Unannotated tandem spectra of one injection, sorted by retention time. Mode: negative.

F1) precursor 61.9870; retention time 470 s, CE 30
MZ	Height
61.987	1.00

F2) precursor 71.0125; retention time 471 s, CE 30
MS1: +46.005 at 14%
MZ	Height
71.012	1.00
59.357	0.12
55.902	0.14

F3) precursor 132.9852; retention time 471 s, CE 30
MZ	Height
115.003	1.00
89.023	0.08
72.992	0.14
71.013	0.64

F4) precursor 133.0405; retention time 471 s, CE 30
MZ	Height
115.003	1.00
89.023	0.08
72.992	0.12
71.013	0.59

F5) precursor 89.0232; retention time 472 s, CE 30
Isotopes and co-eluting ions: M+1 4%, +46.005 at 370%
MZ	Height
89.023	1.00
78.833	0.06
63.325	0.06
59.013	0.08
57.828	0.06

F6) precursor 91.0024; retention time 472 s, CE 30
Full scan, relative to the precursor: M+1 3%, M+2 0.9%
MZ	Height
69.148	1.00
58.147	0.70

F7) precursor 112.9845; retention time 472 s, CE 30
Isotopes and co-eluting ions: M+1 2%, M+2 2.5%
MZ	Height
109.100	0.93
99.932	0.94
89.105	1.00
63.050	0.83

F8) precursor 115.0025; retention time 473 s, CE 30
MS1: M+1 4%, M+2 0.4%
MZ	Height
115.003	0.09
71.013	1.00

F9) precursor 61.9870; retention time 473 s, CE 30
MZ	Height
61.987	1.00

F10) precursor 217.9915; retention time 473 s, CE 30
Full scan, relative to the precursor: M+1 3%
MZ	Height
133.013	1.00
115.003	0.21
71.013	0.04

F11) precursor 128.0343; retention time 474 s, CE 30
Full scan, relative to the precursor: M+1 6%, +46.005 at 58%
MZ	Height
128.034	1.00
79.113	0.02

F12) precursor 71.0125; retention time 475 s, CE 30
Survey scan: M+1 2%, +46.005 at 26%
MZ	Height
71.013	1.00
69.404	0.08
69.107	0.08
66.986	0.09
66.098	0.09
64.568	0.08
62.216	0.08
59.244	0.08
55.575	0.09
55.217	0.08
53.820	0.08
52.755	0.09
52.479	0.09
50.012	0.08

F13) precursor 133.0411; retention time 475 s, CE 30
MZ	Height
115.003	1.00
89.023	0.07
72.992	0.14
71.013	0.56

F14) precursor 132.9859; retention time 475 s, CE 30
MZ	Height
115.003	1.00
89.023	0.09
72.992	0.13
71.013	0.58

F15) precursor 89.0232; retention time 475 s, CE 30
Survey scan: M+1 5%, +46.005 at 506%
MZ	Height
89.023	1.00
59.012	0.11

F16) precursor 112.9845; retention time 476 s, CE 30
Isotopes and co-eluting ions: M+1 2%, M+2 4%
MZ	Height
85.028	1.00
73.248	0.74
51.863	0.72

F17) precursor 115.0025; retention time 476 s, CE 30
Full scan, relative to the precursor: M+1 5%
MZ	Height
115.003	0.12
71.013	1.00

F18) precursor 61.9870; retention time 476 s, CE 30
MZ	Height
61.987	1.00

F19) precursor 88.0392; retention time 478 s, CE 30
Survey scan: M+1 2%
MZ	Height
88.039	1.00

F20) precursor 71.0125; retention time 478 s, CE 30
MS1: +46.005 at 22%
MZ	Height
71.013	1.00
62.737	0.03

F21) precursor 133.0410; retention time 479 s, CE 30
MZ	Height
115.003	1.00
89.023	0.08
72.992	0.11
71.013	0.57

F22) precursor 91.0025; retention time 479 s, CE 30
MZ	Height
72.992	1.00
71.796	0.83
57.175	0.70

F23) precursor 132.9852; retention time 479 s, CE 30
MZ	Height
115.003	1.00
89.023	0.08
72.992	0.12
71.013	0.58

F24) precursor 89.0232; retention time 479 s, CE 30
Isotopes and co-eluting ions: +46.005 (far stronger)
MZ	Height
89.023	1.00
60.992	0.04
59.013	0.14

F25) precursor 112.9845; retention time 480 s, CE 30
MZ	Height
85.719	0.65
85.029	1.00
75.092	0.76
71.644	0.65
71.169	0.66
51.468	0.65

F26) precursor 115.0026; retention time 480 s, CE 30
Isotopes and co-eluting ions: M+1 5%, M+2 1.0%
MZ	Height
115.002	0.05
71.013	1.00

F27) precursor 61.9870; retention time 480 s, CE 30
MZ	Height
61.987	1.00

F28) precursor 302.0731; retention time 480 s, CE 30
MZ	Height
61.987	1.00

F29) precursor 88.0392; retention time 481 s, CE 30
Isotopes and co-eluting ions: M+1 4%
MZ	Height
88.039	1.00

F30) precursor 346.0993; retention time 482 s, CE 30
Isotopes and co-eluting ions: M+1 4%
MZ	Height
61.987	1.00

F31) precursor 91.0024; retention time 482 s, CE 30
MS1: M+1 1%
MZ	Height
55.520	0.97
54.622	1.00
54.354	0.92

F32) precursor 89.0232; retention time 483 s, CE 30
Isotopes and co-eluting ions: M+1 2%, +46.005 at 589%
MZ	Height
89.023	1.00
81.976	0.09
59.013	0.17
51.901	0.07

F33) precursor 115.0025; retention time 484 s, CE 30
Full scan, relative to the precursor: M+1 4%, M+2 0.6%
MZ	Height
115.002	0.13
71.013	1.00

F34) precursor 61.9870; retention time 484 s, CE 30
MZ	Height
61.987	1.00

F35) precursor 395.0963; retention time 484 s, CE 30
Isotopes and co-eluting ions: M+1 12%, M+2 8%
MZ	Height
110.984	1.00
78.958	0.47

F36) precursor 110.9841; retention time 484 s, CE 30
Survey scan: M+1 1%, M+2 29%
MZ	Height
110.984	0.04
78.958	1.00

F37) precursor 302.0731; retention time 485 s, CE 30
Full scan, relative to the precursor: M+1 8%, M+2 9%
MZ	Height
61.987	1.00

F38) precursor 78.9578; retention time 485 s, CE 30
MZ	Height
78.958	1.00

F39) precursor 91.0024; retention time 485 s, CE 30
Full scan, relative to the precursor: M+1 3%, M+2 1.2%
MZ	Height
69.985	0.98
57.052	1.00

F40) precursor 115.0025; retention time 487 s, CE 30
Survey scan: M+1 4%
MZ	Height
115.003	0.12
71.013	1.00

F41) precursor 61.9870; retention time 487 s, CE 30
MZ	Height
61.987	1.00

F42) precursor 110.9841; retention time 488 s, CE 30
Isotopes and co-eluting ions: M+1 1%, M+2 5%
MZ	Height
110.984	0.04
78.958	1.00

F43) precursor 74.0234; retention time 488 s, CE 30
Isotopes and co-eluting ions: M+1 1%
MZ	Height
74.023	1.00
72.008	0.01

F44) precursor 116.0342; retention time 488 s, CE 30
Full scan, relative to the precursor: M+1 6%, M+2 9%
MZ	Height
116.034	0.06
74.023	1.00
72.044	0.09

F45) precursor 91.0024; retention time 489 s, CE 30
MZ	Height
72.992	1.00

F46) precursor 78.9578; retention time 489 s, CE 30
MZ	Height
78.958	1.00

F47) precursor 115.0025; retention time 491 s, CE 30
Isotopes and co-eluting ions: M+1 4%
MZ	Height
115.002	0.11
71.013	1.00

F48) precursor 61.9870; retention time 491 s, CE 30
MZ	Height
61.987	1.00

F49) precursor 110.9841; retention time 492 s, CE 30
MZ	Height
110.984	0.03
78.958	1.00

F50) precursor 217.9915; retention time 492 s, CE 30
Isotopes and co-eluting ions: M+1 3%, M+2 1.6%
MZ	Height
133.013	1.00
115.003	0.21
71.012	0.03

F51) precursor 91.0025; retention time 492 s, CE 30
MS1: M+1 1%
MZ	Height
86.981	0.84
60.206	1.00
58.706	0.90

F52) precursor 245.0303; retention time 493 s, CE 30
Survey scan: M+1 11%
MZ	Height
245.030	1.00
201.124	0.05
183.030	0.07
165.019	0.05
153.019	0.11
139.039	0.23
137.023	0.05
127.039	0.21
121.028	0.06
116.071	0.06
111.044	0.05
110.984	0.05
109.028	0.32
97.028	0.05

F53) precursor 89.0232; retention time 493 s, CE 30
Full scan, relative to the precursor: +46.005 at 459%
MZ	Height
89.023	1.00
59.013	0.12
50.899	0.07

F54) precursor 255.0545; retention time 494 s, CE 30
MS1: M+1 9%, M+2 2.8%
MZ	Height
255.054	0.56
167.038	1.00
149.027	0.27
131.016	0.06
120.996	0.09
101.006	0.05
89.005	0.12
87.007	0.19

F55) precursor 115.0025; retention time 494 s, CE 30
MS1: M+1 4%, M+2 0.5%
MZ	Height
115.003	0.14
71.013	1.00

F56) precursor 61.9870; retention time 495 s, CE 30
MZ	Height
61.987	1.00

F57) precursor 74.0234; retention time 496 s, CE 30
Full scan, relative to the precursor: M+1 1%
MZ	Height
74.023	1.00

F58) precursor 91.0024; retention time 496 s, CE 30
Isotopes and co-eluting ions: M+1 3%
MZ	Height
64.692	1.00
64.090	0.95
51.448	0.92

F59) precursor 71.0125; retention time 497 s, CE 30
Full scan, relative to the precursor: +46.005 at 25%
MZ	Height
71.013	1.00
57.820	0.04

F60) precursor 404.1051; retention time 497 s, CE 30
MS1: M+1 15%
MZ	Height
61.987	1.00

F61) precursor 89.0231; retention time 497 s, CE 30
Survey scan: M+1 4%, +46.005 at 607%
MZ	Height
89.023	1.00
71.012	0.07
59.013	0.07

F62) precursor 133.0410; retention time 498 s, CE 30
MZ	Height
115.003	1.00
89.023	0.08
72.992	0.13
71.013	0.58

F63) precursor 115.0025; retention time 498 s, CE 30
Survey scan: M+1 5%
MZ	Height
115.003	0.06
73.576	0.03
71.013	1.00

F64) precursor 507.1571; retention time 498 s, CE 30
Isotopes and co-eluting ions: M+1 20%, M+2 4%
MZ	Height
165.040	1.00
129.018	0.04
75.007	0.12

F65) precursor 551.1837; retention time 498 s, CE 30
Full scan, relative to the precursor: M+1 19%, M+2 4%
MZ	Height
209.066	1.00
159.029	0.04
129.018	0.11
87.008	0.04
85.028	0.08

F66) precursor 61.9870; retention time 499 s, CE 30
MZ	Height
61.987	1.00

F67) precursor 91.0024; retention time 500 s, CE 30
MZ	Height
69.464	1.00
63.074	0.96
50.975	0.98

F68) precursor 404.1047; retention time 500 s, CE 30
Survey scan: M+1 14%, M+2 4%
MZ	Height
61.987	1.00

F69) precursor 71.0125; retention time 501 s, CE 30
MZ	Height
71.013	1.00
66.827	0.07

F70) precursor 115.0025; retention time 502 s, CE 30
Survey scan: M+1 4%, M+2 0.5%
MZ	Height
115.003	0.11
71.013	1.00

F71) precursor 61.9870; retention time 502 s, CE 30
MZ	Height
61.987	1.00

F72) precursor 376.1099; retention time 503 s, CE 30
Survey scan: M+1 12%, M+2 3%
MZ	Height
61.987	1.00

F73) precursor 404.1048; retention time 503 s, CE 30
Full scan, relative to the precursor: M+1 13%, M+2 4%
MZ	Height
61.987	1.00

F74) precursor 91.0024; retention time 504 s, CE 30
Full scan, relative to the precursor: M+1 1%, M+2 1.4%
MZ	Height
72.282	0.93
67.252	0.99
55.132	0.95
50.629	1.00

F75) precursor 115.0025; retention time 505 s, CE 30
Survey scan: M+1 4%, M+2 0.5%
MZ	Height
115.003	0.11
71.013	1.00

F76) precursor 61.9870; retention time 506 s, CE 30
MZ	Height
61.987	1.00

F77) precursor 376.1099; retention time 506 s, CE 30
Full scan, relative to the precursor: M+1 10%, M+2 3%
MZ	Height
61.987	1.00

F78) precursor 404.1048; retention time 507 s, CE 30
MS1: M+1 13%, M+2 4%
MZ	Height
61.987	1.00

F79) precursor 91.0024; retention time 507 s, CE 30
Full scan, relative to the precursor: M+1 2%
MZ	Height
61.159	1.00

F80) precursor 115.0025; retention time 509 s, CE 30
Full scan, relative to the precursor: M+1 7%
MZ	Height
115.002	0.11
71.013	1.00

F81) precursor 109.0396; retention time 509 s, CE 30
MZ	Height
109.040	0.14
82.029	0.47
69.096	0.13
67.029	1.00

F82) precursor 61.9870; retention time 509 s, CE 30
MZ	Height
61.987	1.00

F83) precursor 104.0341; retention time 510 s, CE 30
MZ	Height
104.034	0.35
74.023	1.00
72.008	0.52

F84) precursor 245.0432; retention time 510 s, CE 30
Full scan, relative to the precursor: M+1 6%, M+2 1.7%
MZ	Height
245.043	1.00
171.006	0.35
152.995	0.76
78.958	0.21

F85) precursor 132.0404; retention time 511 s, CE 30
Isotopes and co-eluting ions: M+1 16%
MZ	Height
89.034	1.00
72.008	0.31

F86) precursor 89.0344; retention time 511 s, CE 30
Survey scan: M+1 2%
MZ	Height
89.034	0.21
72.008	1.00

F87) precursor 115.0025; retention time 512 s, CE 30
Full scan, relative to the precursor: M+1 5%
MZ	Height
115.002	0.10
72.008	0.14
71.013	1.00

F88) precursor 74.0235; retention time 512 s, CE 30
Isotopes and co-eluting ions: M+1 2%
MZ	Height
74.023	1.00

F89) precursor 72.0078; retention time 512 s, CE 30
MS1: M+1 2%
MZ	Height
72.008	1.00
57.847	0.02

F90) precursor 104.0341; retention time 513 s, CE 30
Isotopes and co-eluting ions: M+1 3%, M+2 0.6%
MZ	Height
104.034	0.32
74.023	1.00
72.008	0.48

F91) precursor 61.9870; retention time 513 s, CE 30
MZ	Height
61.987	1.00

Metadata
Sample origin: Arabidopsis thaliana
Acquired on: Thermo Q Exactive HF hybrid Orbitrap
Material: plant tissue
Method: HILIC amide, negative mode
Data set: Arabidopsis Nit1 knockout metabolomics
